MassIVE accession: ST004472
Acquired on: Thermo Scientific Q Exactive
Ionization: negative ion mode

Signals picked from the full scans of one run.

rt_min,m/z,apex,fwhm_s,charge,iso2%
2.98,160.043,1.3e5,10,-,-
2.98,228.044,1.3e5,4,-,-
2.98,450.176,1.1e5,5,-,-
2.98,337.215,1.0e5,7,-,-
2.99,427.169,4.6e5,5,-,-
2.99,451.213,3.2e5,4,-,-
2.99,200.050,1.9e5,10,-,-
2.99,225.007,1.6e5,17,-,-
2.99,99.045,1.5e5,14,-,-
2.99,305.175,1.5e5,4,-,-
2.99,865.577,1.3e5,8,-,-
2.99,353.233,1.2e5,12,-,-
2.99,309.207,1.1e5,5,-,-
2.99,301.023,1.0e5,4,-,-
2.99,353.137,1.0e5,3,-,-
3.00,101.061,4.7e5,96,-,-
3.00,299.186,1.8e5,8,-,-
3.00,340.174,1.6e5,3,-,-
3.00,400.180,1.5e5,6,-,-
3.00,429.165,1.3e5,6,-,-
3.00,662.279,1.3e5,5,-,-
3.00,319.027,1.3e5,11,-,-
3.00,663.290,1.2e5,6,-,-
3.00,306.164,1.1e5,5,-,-
3.00,723.401,1.0e5,4,-,-
3.00,526.293,5.3e5,5,1,-
3.00,231.123,1.4e5,6,-,-
3.00,272.127,1.2e5,10,-,-
3.00,621.340,1.0e5,5,-,-
3.00,158.126,1.0e5,19,-,-
3.01,643.288,5.0e5,5,1,-
3.01,331.142,2.6e5,4,-,-
3.01,253.144,1.9e5,5,-,-
3.01,361.182,1.6e5,3,-,-
3.01,481.235,1.5e5,5,-,-
3.01,902.501,1.5e5,4,-,-
3.01,283.191,1.5e5,5,-,-
3.01,933.532,1.5e5,6,-,-
3.01,606.378,1.5e5,5,-,-
3.01,243.160,1.3e5,5,-,-
3.01,511.703,1.3e5,4,-,-
3.01,888.569,1.2e5,6,-,-
3.01,951.543,1.1e5,5,-,-
3.01,604.323,8.4e5,5,1,-
3.01,568.361,7.2e5,4,1,-
3.01,544.268,6.9e5,4,1,-
3.01,305.160,6.3e5,5,-,-
3.01,595.288,5.6e5,5,-,-
3.01,632.300,4.9e5,6,1,-
3.01,528.309,4.7e5,6,1,-
3.01,840.575,4.6e5,7,1,-
3.01,319.176,4.2e5,6,-,-
3.01,661.275,4.2e5,5,-,-
3.01,174.056,3.6e5,6,-,-
3.01,457.235,3.4e5,6,1,-
3.01,571.288,3.3e5,5,1,-
3.01,864.574,2.9e5,7,-,-
3.01,409.236,2.7e5,6,-,-
3.01,496.267,2.7e5,5,-,-
3.01,929.529,2.6e5,5,-,-
3.01,697.356,2.6e5,4,-,-
3.01,367.212,2.4e5,4,-,-
3.01,552.330,2.3e5,4,-,-
3.01,437.267,2.1e5,4,-,-
3.01,331.176,1.9e5,6,-,-
3.01,645.304,1.9e5,5,-,-
3.01,816.574,1.8e5,6,1,-
3.01,369.228,1.8e5,6,-,-
3.01,426.196,1.7e5,5,-,-
3.01,506.324,1.7e5,5,-,-
3.01,485.091,1.7e5,6,-,-
3.01,453.131,1.7e5,5,-,-
3.01,588.330,1.6e5,5,-,-
3.01,618.341,1.6e5,4,-,-
3.01,652.383,1.5e5,5,-,-
3.01,271.191,1.5e5,4,-,-
3.01,526.166,1.4e5,5,-,-
3.01,596.392,1.4e5,5,-,-
3.01,295.155,1.3e5,7,-,-
3.01,708.445,1.2e5,4,-,-
3.01,399.679,1.2e5,4,-,-
3.01,440.162,1.2e5,3,-,-
3.01,315.145,1.2e5,7,-,-
3.01,553.932,1.1e5,3,-,-
3.01,681.354,1.1e5,5,-,-
3.01,245.139,1.1e5,5,-,-
3.01,554.771,1.1e5,2,-,-
3.01,329.197,1.0e5,3,-,-
3.01,581.931,1.0e5,2,-,-
3.01,725.387,1.0e5,3,-,-
3.01,617.273,1.0e5,2,-,-
3.01,341.197,1.0e5,5,-,-
3.02,478.294,7.9e5,5,1,-
3.02,257.176,6.4e5,5,1,-
3.02,508.341,5.7e5,6,1,-
3.02,540.330,2.9e5,4,-,-
3.02,504.310,2.5e5,5,1,-
3.02,680.414,1.8e5,4,-,-
3.02,231.077,1.7e5,9,-,-
3.02,279.160,1.5e5,5,-,-
3.02,315.181,1.5e5,4,-,-
3.02,458.348,1.4e5,4,-,-
3.02,428.172,1.4e5,4,-,-
3.02,537.664,1.4e5,8,-,-
3.02,606.285,1.1e5,6,-,-
3.02,277.144,1.1e5,5,-,-
3.02,601.876,1.1e5,2,-,-
3.02,594.341,1.1e5,3,-,-
3.02,546.314,1.0e5,6,-,-
3.02,181.077,4.2e5,4,-,-
3.02,167.061,3.7e5,5,-,-
3.02,597.304,3.0e5,5,-,-
3.02,466.293,1.9e5,6,-,-
3.02,634.317,1.8e5,6,1,-
3.02,628.325,1.8e5,3,-,-
3.02,570.341,1.3e5,4,-,-
3.02,608.392,1.2e5,4,-,-
3.02,508.248,1.0e5,5,-,-
3.03,561.333,8.9e5,6,-,-
3.03,533.302,8.5e5,6,-,-
3.03,462.286,5.8e5,6,1,-
3.03,557.322,4.0e5,6,-,-
3.03,433.235,3.7e5,7,1,-
3.03,620.335,3.1e5,6,-,-
3.03,435.251,2.8e5,6,-,-
3.03,901.498,2.4e5,5,-,-
3.03,596.291,1.9e5,5,-,-
3.03,949.493,1.8e5,3,-,-
3.03,190.051,1.7e5,6,-,-
3.03,285.126,1.6e5,6,-,-
3.03,930.532,1.6e5,5,-,-
3.03,581.324,1.4e5,5,-,-
3.03,608.300,1.3e5,6,-,-
3.03,428.211,1.3e5,5,-,-
3.03,552.308,1.3e5,5,-,-
3.03,406.434,1.3e5,3,-,-
3.03,251.129,1.3e5,4,-,-
3.03,576.330,1.2e5,3,-,-
3.03,494.325,1.1e5,3,-,-
3.03,255.160,1.1e5,3,-,-
3.03,87.045,4.2e5,92,-,-
3.03,525.665,2.1e5,7,-,-
3.03,157.087,2.0e5,27,-,-
3.03,605.301,2.0e5,6,-,-
3.03,229.144,1.5e5,6,-,-
3.03,598.372,1.4e5,4,-,-
3.03,341.137,1.3e5,5,-,-
3.03,576.286,1.3e5,7,-,-
3.03,241.108,1.3e5,15,-,-
3.03,199.097,1.3e5,15,-,-
3.03,377.218,1.2e5,5,-,-
3.03,545.320,1.1e5,6,-,-
3.04,255.141,1.4e5,5,-,-
3.04,273.171,1.2e5,6,-,-
3.04,406.423,1.6e5,7,-,-
3.04,201.077,1.3e5,9,-,-
3.04,187.097,1.2e5,8,-,-
3.05,178.051,4.9e5,7,-,-
3.05,158.082,3.8e5,7,-,-
3.05,544.317,3.0e5,7,-,-
3.05,307.112,2.2e5,6,-,-
3.05,99.009,2.2e5,6,-,-
3.05,562.336,1.6e5,6,-,-
3.05,86.025,1.4e5,95,-,-
3.05,131.035,1.4e5,8,-,-
3.05,172.098,7.9e5,5,-,-
3.05,603.306,6.7e5,7,-,-
3.05,604.298,5.7e5,6,-,-
3.05,558.316,4.4e5,5,-,-
3.05,98.025,3.9e5,30,-,-
3.05,498.263,3.2e5,7,-,-
3.05,557.301,2.9e5,6,-,-
3.05,303.146,2.6e5,9,-,-
3.05,143.071,1.8e5,14,-,-
3.05,171.056,1.4e5,7,-,-
3.05,146.028,1.4e5,6,-,-
3.05,171.066,1.2e5,14,-,-
3.05,159.066,1.2e5,2,-,-
3.05,241.030,1.0e5,9,-,-
3.05,260.104,1.0e5,7,-,-
3.06,345.087,3.7e5,9,-,-
3.06,335.171,2.2e5,6,-,-
3.06,534.305,1.5e5,6,-,-
3.06,185.082,1.4e5,15,-,-
3.06,160.059,1.1e5,6,-,-
3.06,405.906,2.3e5,10,-,-
3.06,203.092,1.1e5,9,-,-
3.07,259.039,1.3e5,17,-,-
3.07,215.092,1.3e5,15,-,-
3.07,488.091,1.3e5,6,-,-
3.07,242.103,1.3e5,6,-,-
3.07,501.665,1.2e5,8,-,-
3.07,147.066,6.2e5,7,-,-
3.07,515.102,5.0e5,4,1,-
3.07,294.032,4.9e5,7,-,-
3.07,180.078,3.2e5,12,-,-
3.07,309.043,2.8e5,7,-,-
3.07,103.040,2.2e5,12,-,-
3.07,286.050,1.7e5,9,-,-
3.07,338.012,1.6e5,5,-,-
